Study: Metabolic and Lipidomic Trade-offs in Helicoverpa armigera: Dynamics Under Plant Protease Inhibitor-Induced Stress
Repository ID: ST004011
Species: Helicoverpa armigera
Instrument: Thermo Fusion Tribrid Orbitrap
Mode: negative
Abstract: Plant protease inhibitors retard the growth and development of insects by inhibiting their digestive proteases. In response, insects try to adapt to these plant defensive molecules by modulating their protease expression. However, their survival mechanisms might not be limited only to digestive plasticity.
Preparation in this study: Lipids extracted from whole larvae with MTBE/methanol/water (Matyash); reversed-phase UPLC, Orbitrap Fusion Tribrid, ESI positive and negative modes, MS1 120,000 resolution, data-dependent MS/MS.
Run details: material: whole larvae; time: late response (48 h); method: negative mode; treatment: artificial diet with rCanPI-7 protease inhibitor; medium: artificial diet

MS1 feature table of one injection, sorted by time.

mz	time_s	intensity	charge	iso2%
329.2204	40	5.9e4	-	-
451.1257	40	5.7e4	-	-
470.1685	40	5.5e4	-	-
403.1098	40	5.1e4	-	-
338.1730	40	5.1e4	-	-
340.2252	40	4.5e4	-	-
365.1817	40	3.7e4	-	-
275.1044	40	3.5e4	-	-
435.1885	40	3.1e4	-	-
459.3091	40	2.2e4	-	-
467.1685	42	1.1e5	-	-
294.1567	42	9.9e4	-	-
409.2007	42	9.6e4	-	-
319.1041	42	9.1e4	-	-
417.1412	42	8.2e4	-	-
359.1204	42	7.6e4	-	-
409.1727	42	7.6e4	-	-
375.1317	42	7.5e4	-	-
457.2933	42	7.5e4	-	-
472.1837	42	6.4e4	-	-
446.1135	42	5.4e4	-	-
437.2039	42	5.1e4	-	-
359.0756	42	4.9e4	-	-
260.1510	42	4.3e4	-	-
395.1963	42	3.9e4	-	-
475.1838	42	3.8e4	-	-
373.1152	42	3.8e4	-	-
374.2090	42	3.5e4	-	-
338.0882	42	3.2e4	-	-
261.1349	42	3.0e4	-	-
427.1748	42	2.9e4	-	-
395.9873	42	2.3e4	-	-
289.1663	44	7.1e4	-	-
317.1976	44	5.9e4	-	-
486.2000	44	5.8e4	-	-
542.1664	44	4.9e4	-	-
445.1160	44	4.2e4	-	-
479.1701	44	4.0e4	-	-
312.0264	44	3.8e4	-	-
395.1941	44	3.6e4	-	-
472.2356	44	3.4e4	-	-
335.1720	44	3.3e4	-	-
574.3479	44	3.1e4	-	-
339.1668	44	2.9e4	-	-
416.2666	44	2.7e4	-	-
515.2155	44	2.6e4	-	-
509.1319	44	2.5e4	-	-
413.2666	44	2.1e4	-	-
433.2098	44	2.0e4	-	-
587.2733	44	1.8e4	-	-
367.1982	44	1.6e4	-	-
275.1871	45	1.0e5	-	-
497.2774	45	8.5e4	-	-
317.0674	45	8.5e4	-	-
469.2455	45	7.6e4	1	-
495.2728	45	5.0e4	-	-
464.2781	45	5.0e4	-	-
450.1346	45	4.4e4	-	-
454.2461	45	4.2e4	-	-
467.2300	45	3.6e4	-	-
437.2670	45	3.5e4	-	-
697.3532	45	3.4e4	-	-
349.2028	45	3.4e4	-	-
377.1979	45	3.1e4	-	-
483.2614	45	2.9e4	-	-
301.0810	45	2.7e4	-	-
287.2023	45	2.7e4	-	-
610.3017	45	2.4e4	-	-
287.1871	45	2.3e4	-	-
357.1342	45	2.1e4	-	-
462.3082	45	1.7e4	-	-
522.2491	45	1.7e4	-	-
398.1098	45	1.6e4	-	-
411.2514	45	1.4e4	-	-
341.1976	47	9.0e4	1	-
286.1667	47	5.6e4	-	-
481.2823	47	5.4e4	1	-
451.1047	47	4.4e4	-	-
455.2301	47	4.1e4	-	-
496.2758	47	4.0e4	-	-
419.1938	47	3.9e4	-	-
430.2279	47	3.6e4	-	-
334.1263	47	3.0e4	-	-
365.0346	47	2.7e4	-	-
517.2312	47	2.6e4	-	-
371.2562	47	2.5e4	-	-
419.2298	47	2.4e4	-	-
448.2384	47	2.0e4	-	-
314.1978	47	2.0e4	-	-
312.1826	47	2.0e4	-	-
493.3033	47	2.0e4	-	-
412.1987	47	1.9e4	-	-
432.2438	47	1.9e4	-	-
421.2092	47	1.7e4	-	-
375.1857	47	1.5e4	-	-
465.2358	47	1.5e4	-	-
393.0994	49	9.7e4	1	-
299.1873	49	9.5e4	1	-
449.2766	49	8.2e4	1	-
524.2646	49	7.5e4	-	-
275.9977	49	5.8e4	-	-
303.2178	49	5.6e4	-	-
941.5145	49	4.3e4	1	-
543.2368	49	3.3e4	-	-
543.2479	49	3.1e4	-	-
579.3556	49	3.1e4	-	-
361.2227	49	3.0e4	-	-
269.1401	49	2.7e4	-	-
446.2780	49	2.6e4	-	-
268.1562	49	2.5e4	-	-
339.1822	49	2.3e4	-	-
463.2563	49	2.2e4	-	-
363.2394	49	2.2e4	-	-
383.2560	49	2.2e4	-	-
306.2082	49	2.0e4	-	-
401.2188	49	2.0e4	-	-
357.1934	49	1.6e4	-	-
555.2594	49	1.6e4	-	-
385.2353	49	1.5e4	-	-
641.3204	49	1.5e4	-	-
324.1905	49	1.2e4	-	-
495.2616	49	1.1e4	-	-
506.2538	51	1.1e5	1	-
509.1866	51	9.3e4	1	-
679.4450	51	8.8e4	1	-
643.3357	51	8.8e4	1	-
453.2869	51	6.5e4	-	-
512.3006	51	6.2e4	1	-
407.2812	51	5.6e4	-	-
359.2076	51	3.6e4	-	-
229.1449	51	3.5e4	-	-
445.2453	51	3.0e4	-	-
519.2821	51	2.9e4	-	-
408.2531	51	2.8e4	-	-
609.2701	51	2.8e4	-	-
428.2664	51	2.7e4	-	-
356.2452	51	2.6e4	-	-
411.1800	51	2.4e4	-	-
405.2054	51	2.3e4	-	-
477.2504	51	2.2e4	-	-
721.4323	51	2.2e4	-	-
285.0411	51	2.1e4	-	-
497.1576	51	2.0e4	-	-
403.1668	51	1.8e4	-	-
403.2346	51	1.7e4	-	-
551.3091	51	1.7e4	-	-
421.2455	51	1.3e4	-	-
447.2248	51	1.3e4	-	-
298.2031	51	1.0e4	-	-
267.0669	53	7.9e4	1	-
365.2106	53	7.8e4	1	34
598.3389	53	5.7e4	1	-
309.1322	53	4.5e4	-	-
525.2589	53	4.4e4	-	-
559.3867	53	4.1e4	-	-
443.2277	53	3.9e4	-	-
347.0881	53	3.7e4	-	-
510.2851	53	3.7e4	-	-
522.2600	53	3.6e4	-	-
534.2488	53	3.0e4	-	-
697.4321	53	2.7e4	-	-
637.3463	53	2.3e4	-	-
414.2505	53	2.3e4	-	-
367.2246	53	2.2e4	-	-
296.0914	53	1.9e4	-	-
297.1715	53	1.8e4	-	-
371.2080	53	1.7e4	-	-
349.1795	53	1.7e4	-	-
463.1625	53	1.6e4	-	-
415.2824	53	1.6e4	-	-
371.2448	53	1.5e4	-	-
369.2293	53	1.4e4	-	-
269.1762	53	1.4e4	-	-
435.2608	53	1.3e4	-	-
363.1953	53	1.3e4	-	-
417.2510	53	1.2e4	-	-
442.3186	53	1.1e4	-	-
565.1452	53	1.1e4	-	-
477.2719	53	1.0e4	-	-
419.2662	53	9.5e3	-	-
405.1961	53	9.4e3	-	-
542.3713	55	7.9e4	1	-
661.4931	55	6.9e4	1	-
657.4606	55	6.9e4	1	-
323.1873	55	5.8e4	-	-
507.2482	55	5.5e4	1	-
548.2646	55	5.5e4	-	-
587.4183	55	4.7e4	1	-
985.5043	55	4.4e4	1	-
794.5450	55	3.2e4	-	-
481.1832	55	3.1e4	-	-
399.2372	55	3.0e4	-	-
681.4593	55	2.9e4	-	-
315.2185	55	2.8e4	-	-
509.2857	55	2.8e4	-	-
488.2433	55	2.7e4	-	-
582.2525	55	2.7e4	-	-
415.2108	55	2.5e4	-	-
544.3873	55	2.4e4	-	-
289.1814	55	2.2e4	-	-
